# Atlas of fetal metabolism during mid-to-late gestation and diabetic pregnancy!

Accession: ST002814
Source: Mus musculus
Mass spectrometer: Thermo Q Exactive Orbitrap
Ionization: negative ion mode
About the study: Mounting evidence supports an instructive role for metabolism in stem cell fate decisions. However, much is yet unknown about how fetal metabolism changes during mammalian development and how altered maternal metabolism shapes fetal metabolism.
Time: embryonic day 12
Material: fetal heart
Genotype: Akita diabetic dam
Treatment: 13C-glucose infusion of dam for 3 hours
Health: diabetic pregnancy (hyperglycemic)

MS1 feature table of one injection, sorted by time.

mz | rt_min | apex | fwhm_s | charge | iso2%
471.102 | 7.63 | 2.0e5 | 25 | 1 | -
433.055 | 7.63 | 1.0e5 | 15 | - | -
165.024 | 7.63 | 7.3e4 | 25 | - | -
453.071 | 7.63 | 6.7e4 | 12 | - | -
466.121 | 7.63 | 5.8e4 | 15 | - | -
569.184 | 7.63 | 5.6e4 | 15 | - | -
217.081 | 7.63 | 4.6e4 | 28 | - | -
130.040 | 7.68 | 1.5e5 | 12 | - | -
199.036 | 7.68 | 1.4e5 | 37 | - | -
327.111 | 7.68 | 1.4e5 | 22 | - | -
293.041 | 7.68 | 1.3e5 | 15 | - | -
271.059 | 7.68 | 1.1e5 | 18 | - | -
599.161 | 7.68 | 1.1e5 | 15 | - | -
328.114 | 7.68 | 1.1e5 | 15 | - | -
328.057 | 7.68 | 1.1e5 | 22 | - | -
332.128 | 7.68 | 9.7e4 | 15 | - | -
182.988 | 7.68 | 9.4e4 | 31 | - | -
286.004 | 7.68 | 6.9e4 | 31 | - | -
573.125 | 7.68 | 6.3e4 | 15 | 1 | -
306.090 | 7.68 | 6.0e4 | 22 | - | -
308.041 | 7.68 | 5.7e4 | 18 | - | -
306.015 | 7.68 | 4.9e4 | 22 | - | -
189.039 | 7.68 | 4.6e4 | 84 | - | -
579.145 | 7.68 | 4.3e4 | 12 | - | -
284.097 | 7.68 | 4.1e4 | 15 | - | -
339.061 | 7.68 | 4.1e4 | 15 | - | -
151.016 | 7.68 | 4.0e4 | 15 | - | -
71.515 | 7.68 | 3.2e4 | 22 | - | -
292.096 | 7.68 | 2.8e4 | 15 | - | -
190.143 | 7.68 | 2.8e4 | 22 | - | -
130.999 | 7.73 | 2.5e5 | 25 | - | -
444.170 | 7.73 | 2.2e5 | 21 | 1 | -
307.113 | 7.73 | 2.0e5 | 28 | - | -
264.108 | 7.73 | 1.8e5 | 25 | - | -
144.005 | 7.73 | 1.8e5 | 53 | - | -
173.007 | 7.73 | 1.5e5 | 71 | - | -
146.018 | 7.73 | 9.6e4 | 25 | - | -
324.092 | 7.73 | 7.3e4 | 25 | - | -
521.129 | 7.73 | 7.2e4 | 12 | - | -
614.155 | 7.73 | 6.4e4 | 12 | - | -
244.021 | 7.73 | 5.7e4 | 31 | - | -
302.098 | 7.73 | 4.6e4 | 12 | - | -
184.951 | 7.73 | 4.0e4 | 63 | - | -
497.145 | 7.73 | 3.4e4 | 15 | - | -
328.126 | 7.73 | 3.4e4 | 12 | - | -
223.027 | 7.73 | 3.0e4 | 37 | - | -
201.039 | 7.73 | 2.5e4 | 31 | - | -
110.023 | 7.73 | 2.4e4 | 99 | - | -
76.519 | 7.73 | 2.3e4 | 12 | - | -
341.107 | 7.78 | 1.7e5 | 21 | - | -
290.061 | 7.78 | 8.0e4 | 28 | - | -
308.097 | 7.78 | 7.7e4 | 18 | - | -
272.088 | 7.78 | 7.0e4 | 37 | - | -
292.066 | 7.78 | 6.9e4 | 31 | - | -
182.946 | 7.78 | 5.5e4 | 25 | - | -
455.093 | 7.78 | 5.2e4 | 15 | - | -
488.159 | 7.78 | 5.2e4 | 15 | - | -
386.128 | 7.78 | 4.8e4 | 22 | - | -
218.029 | 7.78 | 4.2e4 | 53 | - | -
152.000 | 7.78 | 4.0e4 | 19 | - | -
309.100 | 7.78 | 3.8e4 | 12 | - | -
286.027 | 7.78 | 3.7e4 | 12 | - | -
776.206 | 7.78 | 2.9e4 | 12 | - | -
127.038 | 7.78 | 2.5e4 | 63 | - | -
205.070 | 7.78 | 2.4e4 | 25 | - | -
166.064 | 7.78 | 2.1e4 | 96 | - | -
489.140 | 7.83 | 2.0e5 | 22 | 1 | -
146.032 | 7.83 | 1.7e5 | 19 | - | -
282.027 | 7.83 | 1.6e5 | 34 | - | -
182.955 | 7.83 | 1.2e5 | 117 | - | -
475.144 | 7.83 | 9.7e4 | 19 | - | -
357.132 | 7.83 | 9.2e4 | 31 | 1 | -
652.189 | 7.83 | 6.2e4 | 13 | - | -
302.053 | 7.83 | 5.4e4 | 25 | - | -
454.124 | 7.83 | 4.7e4 | 15 | - | -
251.055 | 7.83 | 4.4e4 | 12 | - | -
96.956 | 7.83 | 4.2e4 | 19 | - | -
638.158 | 7.83 | 3.9e4 | 12 | - | -
144.065 | 7.83 | 3.9e4 | 31 | - | -
301.114 | 7.83 | 3.7e4 | 22 | - | -
446.073 | 7.83 | 3.1e4 | 12 | - | -
168.026 | 7.88 | 2.3e5 | 34 | - | -
201.058 | 7.88 | 2.0e5 | 19 | - | -
315.079 | 7.88 | 2.0e5 | 28 | - | -
293.097 | 7.88 | 1.8e5 | 28 | - | -
175.023 | 7.88 | 1.8e5 | 28 | 1 | -
204.050 | 7.88 | 1.8e5 | 22 | - | -
135.038 | 7.88 | 1.8e5 | 13 | - | -
397.112 | 7.88 | 1.2e5 | 19 | - | -
258.037 | 7.88 | 1.1e5 | 19 | - | -
361.100 | 7.88 | 7.9e4 | 19 | - | -
294.101 | 7.88 | 7.8e4 | 22 | - | -
183.028 | 7.88 | 7.1e4 | 47 | - | -
295.104 | 7.88 | 6.5e4 | 19 | - | -
169.029 | 7.88 | 6.2e4 | 28 | - | -
244.015 | 7.88 | 6.1e4 | 25 | - | -
637.190 | 7.88 | 4.5e4 | 16 | - | -
287.100 | 7.88 | 4.0e4 | 16 | - | -
243.061 | 7.88 | 3.0e4 | 15 | - | -
149.048 | 7.88 | 2.9e4 | 19 | - | -
219.049 | 7.88 | 2.3e4 | 25 | - | -
185.153 | 7.88 | 2.1e4 | 249 | - | -
168.041 | 7.93 | 2.1e5 | 25 | - | -
659.228 | 7.93 | 2.1e5 | 16 | 1 | 38
427.123 | 7.93 | 1.9e5 | 19 | - | -
280.034 | 7.93 | 1.7e5 | 19 | - | -
228.063 | 7.93 | 1.4e5 | 22 | - | -
95.960 | 7.93 | 1.4e5 | 19 | - | -
476.162 | 7.93 | 1.3e5 | 19 | - | -
200.068 | 7.93 | 1.3e5 | 25 | - | -
202.062 | 7.93 | 1.2e5 | 19 | - | -
162.956 | 7.93 | 1.1e5 | 924 | - | -
316.083 | 7.93 | 1.1e5 | 25 | - | -
132.044 | 7.93 | 9.5e4 | 9 | - | -
365.123 | 7.93 | 9.1e4 | 16 | - | -
132.022 | 7.93 | 7.7e4 | 13 | - | -
146.070 | 7.93 | 7.4e4 | 19 | - | -
477.166 | 7.93 | 7.3e4 | 16 | - | -
226.047 | 7.93 | 7.1e4 | 19 | - | -
478.169 | 7.93 | 6.7e4 | 16 | - | -
695.241 | 7.93 | 6.4e4 | 16 | - | -
98.972 | 7.93 | 6.3e4 | 25 | - | -
317.086 | 7.93 | 6.0e4 | 25 | - | -
498.145 | 7.93 | 5.9e4 | 22 | - | -
842.293 | 7.93 | 5.7e4 | 16 | - | -
441.101 | 7.93 | 5.3e4 | 19 | - | -
190.034 | 7.93 | 5.3e4 | 62 | - | -
278.050 | 7.93 | 5.1e4 | 59 | - | -
242.078 | 7.93 | 4.6e4 | 22 | - | -
245.055 | 7.93 | 4.4e4 | 22 | - | -
170.033 | 7.93 | 4.1e4 | 28 | - | -
681.210 | 7.93 | 3.8e4 | 12 | - | -
154.026 | 7.93 | 3.7e4 | 19 | - | -
512.175 | 7.93 | 3.6e4 | 16 | - | -
174.099 | 7.93 | 3.2e4 | 19 | - | -
135.064 | 7.93 | 2.4e4 | 79 | - | -
202.002 | 7.93 | 2.1e4 | 22 | - | -
540.196 | 7.93 | 1.8e4 | 16 | - | -
146.051 | 7.99 | 2.5e5 | 25 | - | -
87.007 | 7.99 | 2.3e5 | 16 | - | -
145.998 | 7.99 | 2.0e5 | 16 | - | -
156.028 | 7.99 | 1.6e5 | 25 | - | -
132.011 | 7.99 | 1.2e5 | 13 | - | -
131.989 | 7.99 | 8.0e4 | 25 | - | -
173.979 | 7.99 | 7.7e4 | 19 | - | -
294.050 | 7.99 | 7.3e4 | 19 | - | -
244.068 | 7.99 | 7.1e4 | 12 | - | -
174.067 | 7.99 | 6.6e4 | 25 | - | -
156.065 | 7.99 | 5.0e4 | 31 | - | -
182.996 | 7.99 | 4.7e4 | 104 | - | -
72.007 | 7.99 | 3.8e4 | 25 | - | -
247.092 | 7.99 | 3.8e4 | 25 | - | -
548.188 | 7.99 | 3.7e4 | 13 | - | -
250.092 | 7.99 | 3.4e4 | 22 | - | -
427.087 | 7.99 | 2.9e4 | 16 | - | -
167.032 | 7.99 | 2.6e4 | 19 | - | -
337.126 | 7.99 | 2.6e4 | 28 | - | -
100.039 | 7.99 | 2.2e4 | 22 | - | -
174.047 | 8.04 | 1.5e5 | 19 | - | -
132.069 | 8.04 | 1.0e5 | 22 | - | -
116.005 | 8.04 | 8.4e4 | 25 | - | -
267.071 | 8.04 | 8.1e4 | 41 | - | -
174.011 | 8.04 | 7.8e4 | 22 | - | -
351.092 | 8.04 | 7.4e4 | 28 | - | -
244.099 | 8.04 | 6.3e4 | 28 | - | -
180.950 | 8.04 | 5.8e4 | 35 | - | -
178.053 | 8.04 | 5.4e4 | 19 | - | -
645.212 | 8.04 | 5.2e4 | 19 | 1 | -
132.007 | 8.04 | 5.1e4 | 25 | - | -
174.007 | 8.04 | 5.0e4 | 19 | - | -
213.015 | 8.04 | 4.7e4 | 25 | - | -
279.082 | 8.04 | 4.0e4 | 13 | - | -
132.037 | 8.04 | 4.0e4 | 32 | - | -
343.089 | 8.04 | 3.5e4 | 19 | - | -
349.118 | 8.04 | 3.0e4 | 28 | - | -
180.065 | 8.04 | 1.9e4 | 16 | - | -
334.124 | 8.09 | 1.8e5 | 22 | - | -
301.064 | 8.09 | 1.5e5 | 19 | - | -
175.036 | 8.09 | 1.1e5 | 19 | - | -
131.081 | 8.09 | 1.1e5 | 19 | - | -
159.028 | 8.09 | 8.5e4 | 32 | - | -
302.067 | 8.09 | 7.8e4 | 19 | - | -
303.070 | 8.09 | 5.2e4 | 19 | - | -
462.147 | 8.09 | 5.1e4 | 16 | - | -
382.098 | 8.09 | 4.6e4 | 19 | - | -
357.105 | 8.09 | 4.2e4 | 13 | - | -
209.007 | 8.09 | 3.2e4 | 38 | - | -
132.034 | 8.14 | 1.3e5 | 19 | - | -
132.012 | 8.14 | 1.3e5 | 29 | - | -
132.068 | 8.14 | 9.9e4 | 25 | - | -
132.033 | 8.14 | 9.5e4 | 25 | - | -
321.086 | 8.14 | 6.9e4 | 25 | - | -
174.055 | 8.14 | 6.7e4 | 16 | - | -
133.026 | 8.14 | 6.1e4 | 16 | - | -
243.097 | 8.14 | 5.7e4 | 22 | - | -
174.021 | 8.14 | 5.6e4 | 13 | - | -
132.017 | 8.14 | 5.4e4 | 16 | - | -
397.128 | 8.14 | 4.6e4 | 28 | - | -
191.008 | 8.14 | 3.9e4 | 16 | - | -
182.945 | 8.14 | 3.2e4 | 57 | - | -
614.120 | 8.14 | 2.4e4 | 16 | - | -
320.061 | 8.14 | 2.0e4 | 13 | - | -
366.066 | 8.20 | 2.3e5 | 16 | 1 | -
300.047 | 8.20 | 1.7e5 | 25 | 1 | -
384.076 | 8.20 | 1.4e5 | 19 | - | -
343.116 | 8.20 | 6.5e4 | 19 | - | -
337.076 | 8.20 | 6.4e4 | 19 | - | -
329.059 | 8.20 | 6.2e4 | 12 | - | -
182.980 | 8.20 | 4.3e4 | 38 | - | -
374.084 | 8.20 | 4.0e4 | 25 | - | -
392.095 | 8.20 | 4.0e4 | 19 | - | -
191.025 | 8.20 | 3.9e4 | 32 | - | -
448.131 | 8.20 | 3.7e4 | 13 | - | -
318.058 | 8.20 | 2.1e4 | 16 | - | -
156.017 | 8.20 | 2.0e4 | 13 | - | -
190.948 | 8.20 | 1.8e4 | 22 | - | -
137.034 | 8.20 | 1.6e4 | 28 | - | -
304.042 | 8.25 | 2.2e5 | 16 | 1 | 25
154.010 | 8.25 | 1.8e5 | 19 | - | -
620.134 | 8.25 | 6.3e4 | 13 | - | -
354.071 | 8.25 | 5.1e4 | 16 | - | -
191.027 | 8.25 | 5.1e4 | 25 | - | -
191.046 | 8.25 | 5.0e4 | 25 | - | -
346.037 | 8.25 | 4.8e4 | 16 | - | -
364.048 | 8.25 | 4.4e4 | 13 | - | -
155.014 | 8.25 | 3.9e4 | 19 | - | -
283.097 | 8.25 | 3.7e4 | 29 | - | -
147.035 | 8.25 | 3.6e4 | 38 | - | -
309.100 | 8.25 | 3.6e4 | 22 | - | -
208.045 | 8.25 | 3.6e4 | 35 | - | -
162.039 | 8.25 | 3.0e4 | 53 | - | -
196.021 | 8.25 | 2.7e4 | 12 | - | -
474.144 | 8.25 | 2.6e4 | 19 | - | -
235.993 | 8.25 | 2.4e4 | 13 | - | -
347.056 | 8.25 | 2.2e4 | 13 | - | -
191.088 | 8.25 | 2.1e4 | 16 | - | -
498.101 | 8.25 | 2.1e4 | 22 | - | -
269.247 | 8.25 | 1.7e4 | 35 | - | -
186.039 | 8.30 | 1.5e5 | 22 | 1 | -
274.103 | 8.30 | 1.4e5 | 16 | - | -
304.059 | 8.30 | 1.1e5 | 19 | - | -
428.024 | 8.30 | 1.1e5 | 19 | - | -
308.097 | 8.30 | 1.0e5 | 19 | - | -
190.013 | 8.30 | 7.0e4 | 25 | - | -
326.024 | 8.30 | 6.4e4 | 16 | - | -
337.040 | 8.30 | 6.2e4 | 22 | - | -
85.003 | 8.30 | 3.5e4 | 96 | - | -
278.527 | 8.30 | 2.7e4 | 16 | - | -
194.003 | 8.30 | 2.7e4 | 13 | - | -
260.022 | 8.30 | 2.4e4 | 22 | - | -
310.104 | 8.30 | 2.3e4 | 13 | - | -
314.117 | 8.30 | 2.3e4 | 16 | - | -
478.088 | 8.30 | 2.2e4 | 13 | - | -
420.117 | 8.30 | 2.2e4 | 13 | - | -
102.062 | 8.30 | 2.0e4 | 608 | - | -
85.028 | 8.36 | 2.0e5 | 44 | - | -
280.102 | 8.36 | 1.2e5 | 19 | - | -
343.018 | 8.36 | 1.1e5 | 13 | - | -
192.987 | 8.36 | 7.7e4 | 16 | - | -
366.041 | 8.36 | 7.7e4 | 16 | - | -
83.012 | 8.36 | 5.9e4 | 45 | - | -
409.041 | 8.36 | 5.2e4 | 19 | - | -
190.988 | 8.36 | 4.8e4 | 29 | - | -
496.085 | 8.36 | 4.6e4 | 16 | - | -
355.050 | 8.36 | 4.5e4 | 28 | - | -
514.095 | 8.36 | 3.4e4 | 13 | - | -
224.022 | 8.36 | 3.1e4 | 16 | - | -
142.049 | 8.36 | 3.0e4 | 108 | - | -
382.092 | 8.36 | 2.9e4 | 13 | - | -
533.133 | 8.36 | 2.9e4 | 13 | - | -
147.033 | 8.36 | 2.8e4 | 19 | - | -
402.105 | 8.36 | 2.5e4 | 19 | - | -
390.980 | 8.36 | 2.4e4 | 22 | - | -
248.982 | 8.36 | 2.1e4 | 13 | - | -
228.204 | 8.36 | 1.7e4 | 60 | - | -
158.950 | 8.36 | 1.5e4 | 13 | - | -
291.011 | 8.41 | 1.6e5 | 19 | - | -
273.000 | 8.41 | 1.5e5 | 16 | - | -
184.966 | 8.41 | 6.5e4 | 41 | - | -
229.082 | 8.41 | 6.4e4 | 19 | - | -
203.066 | 8.41 | 6.1e4 | 22 | - | -
427.051 | 8.41 | 5.7e4 | 19 | - | -
152.979 | 8.41 | 5.7e4 | 22 | - | -
495.040 | 8.41 | 4.2e4 | 13 | - | -
213.000 | 8.41 | 4.1e4 | 22 | - | -
147.008 | 8.41 | 3.6e4 | 32 | - | -
209.011 | 8.41 | 3.3e4 | 28 | - | -
293.011 | 8.41 | 2.7e4 | 19 | - | -
307.006 | 8.41 | 2.5e4 | 19 | - | -
129.001 | 8.41 | 2.4e4 | 32 | - | -
488.046 | 8.41 | 2.3e4 | 13 | - | -
288.995 | 8.41 | 2.1e4 | 19 | - | -
208.996 | 8.41 | 2.0e4 | 16 | - | -
551.143 | 8.41 | 1.8e4 | 16 | - | -
171.076 | 8.41 | 1.7e4 | 51 | - | -
182.937 | 8.46 | 1.0e5 | 63 | - | -
533.063 | 8.46 | 9.7e4 | 16 | 1 | -
147.023 | 8.46 | 3.0e4 | 25 | - | -
326.037 | 8.46 | 3.0e4 | 19 | - | -
470.035 | 8.46 | 2.6e4 | 13 | - | -
313.002 | 8.46 | 2.4e4 | 48 | - | -
393.093 | 8.46 | 2.2e4 | 13 | - | -
188.018 | 8.46 | 2.2e4 | 32 | - | -
337.054 | 8.46 | 2.1e4 | 13 | - | -
84.007 | 8.52 | 2.1e5 | 705 | - | -
122.023 | 8.52 | 1.7e5 | 51 | - | -
258.037 | 8.52 | 1.4e5 | 19 | - | -
192.016 | 8.52 | 1.4e5 | 19 | - | -
232.009 | 8.52 | 1.4e5 | 19 | - | -
248.040 | 8.52 | 1.2e5 | 26 | - | -
515.052 | 8.52 | 1.1e5 | 16 | 1 | -
207.013 | 8.52 | 1.1e5 | 35 | - | -
817.106 | 8.52 | 7.2e4 | 13 | - | -
171.040 | 8.52 | 7.1e4 | 19 | - | -
508.058 | 8.52 | 6.2e4 | 16 | - | -
448.111 | 8.52 | 5.3e4 | 29 | - | -
839.087 | 8.52 | 5.1e4 | 13 | - | -
178.033 | 8.52 | 4.3e4 | 22 | - | -
259.983 | 8.52 | 3.4e4 | 29 | - | -
117.002 | 8.52 | 3.3e4 | 16 | - | -
120.979 | 8.52 | 3.2e4 | 16 | - | -
345.009 | 8.52 | 2.9e4 | 16 | - | -
243.086 | 8.52 | 2.9e4 | 29 | - | -
421.114 | 8.52 | 2.6e4 | 13 | - | -
789.136 | 8.52 | 2.6e4 | 16 | - | -
341.003 | 8.52 | 2.5e4 | 13 | - | -
213.077 | 8.52 | 2.2e4 | 634 | - | -
211.024 | 8.52 | 2.0e4 | 13 | - | -
169.085 | 8.52 | 1.8e4 | 42 | - | -
315.049 | 8.52 | 1.7e4 | 19 | - | -
230.985 | 8.52 | 1.7e4 | 221 | - | -
628.053 | 8.57 | 2.5e5 | 16 | 1 | -
99.007 | 8.57 | 1.8e5 | 44 | - | -
611.087 | 8.57 | 1.5e5 | 16 | - | -
175.023 | 8.57 | 1.2e5 | 25 | 1 | -
364.025 | 8.57 | 1.0e5 | 13 | - | -
171.999 | 8.57 | 9.2e4 | 19 | - | -
112.039 | 8.57 | 7.5e4 | 35 | - | -
382.036 | 8.57 | 6.6e4 | 13 | - | -
117.032 | 8.57 | 6.6e4 | 16 | - | -
117.022 | 8.57 | 5.3e4 | 22 | - | -
305.542 | 8.57 | 4.5e4 | 22 | - | -
650.035 | 8.57 | 3.6e4 | 16 | - | -
129.991 | 8.57 | 3.6e4 | 16 | - | -
117.021 | 8.57 | 3.2e4 | 22 | - | -
616.146 | 8.57 | 3.2e4 | 19 | - | -
397.037 | 8.57 | 2.5e4 | 13 | - | -
306.066 | 8.57 | 2.3e4 | 13 | - | -
817.158 | 8.57 | 2.1e4 | 13 | - | -
125.059 | 8.57 | 1.3e4 | 32 | - | -
149.035 | 8.62 | 1.1e5 | 22 | - | -
260.992 | 8.62 | 9.6e4 | 22 | - | -
769.072 | 8.62 | 7.9e4 | 16 | - | -
273.037 | 8.62 | 6.3e4 | 19 | - | -
190.017 | 8.62 | 4.6e4 | 32 | - | -
74.031 | 8.62 | 4.2e4 | 19 | - | -
184.951 | 8.62 | 4.1e4 | 135 | - | -
253.049 | 8.62 | 3.8e4 | 29 | - | -
373.027 | 8.62 | 3.4e4 | 16 | - | -
100.010 | 8.62 | 3.1e4 | 13 | - | -
448.002 | 8.62 | 2.1e4 | 19 | - | -
141.090 | 8.62 | 1.4e4 | 589 | - | -
398.128 | 8.68 | 2.3e5 | 22 | 1 | -
182.955 | 8.68 | 1.3e5 | 82 | - | -
351.046 | 8.68 | 7.0e4 | 16 | - | -
143.914 | 8.68 | 6.6e4 | 16 | - | -
233.076 | 8.68 | 6.4e4 | 25 | - | -
464.045 | 8.68 | 4.1e4 | 13 | - | -
310.008 | 8.68 | 3.7e4 | 16 | - | -
421.037 | 8.68 | 2.8e4 | 25 | - | -
279.086 | 8.68 | 2.4e4 | 16 | - | -
179.033 | 8.68 | 2.3e4 | 19 | - | -
354.019 | 8.68 | 2.0e4 | 19 | - | -
589.020 | 8.68 | 1.7e4 | 16 | - | -
239.033 | 8.73 | 1.5e5 | 19 | - | -
140.004 | 8.73 | 7.4e4 | 19 | - | -
260.088 | 8.73 | 5.6e4 | 25 | - | -
179.996 | 8.73 | 4.6e4 | 19 | - | -
323.076 | 8.73 | 4.1e4 | 26 | - | -
123.945 | 8.73 | 2.7e4 | 29 | - | -
280.012 | 8.73 | 2.7e4 | 74 | - | -
241.959 | 8.73 | 2.6e4 | 22 | - | -
316.013 | 8.73 | 2.4e4 | 22 | - | -
276.082 | 8.73 | 1.9e4 | 16 | - | -
461.023 | 8.73 | 1.8e4 | 16 | - | -
246.061 | 8.73 | 1.4e4 | 16 | - | -
264.035 | 8.78 | 1.2e5 | 19 | - | -
422.048 | 8.78 | 1.2e5 | 16 | - | -
585.049 | 8.78 | 8.0e4 | 16 | - | -
223.993 | 8.78 | 7.6e4 | 29 | - | -
340.996 | 8.78 | 5.9e4 | 19 | - | -
539.146 | 8.78 | 5.9e4 | 19 | - | -
195.968 | 8.78 | 5.5e4 | 26 | - | -
563.066 | 8.78 | 5.4e4 | 16 | - | -
219.977 | 8.78 | 4.4e4 | 26 | - | -
704.085 | 8.78 | 3.7e4 | 16 | - | -
141.007 | 8.78 | 3.3e4 | 26 | - | -
201.050 | 8.78 | 2.9e4 | 16 | - | -
350.048 | 8.78 | 2.4e4 | 22 | - | -
234.027 | 8.78 | 2.4e4 | 23 | - | -
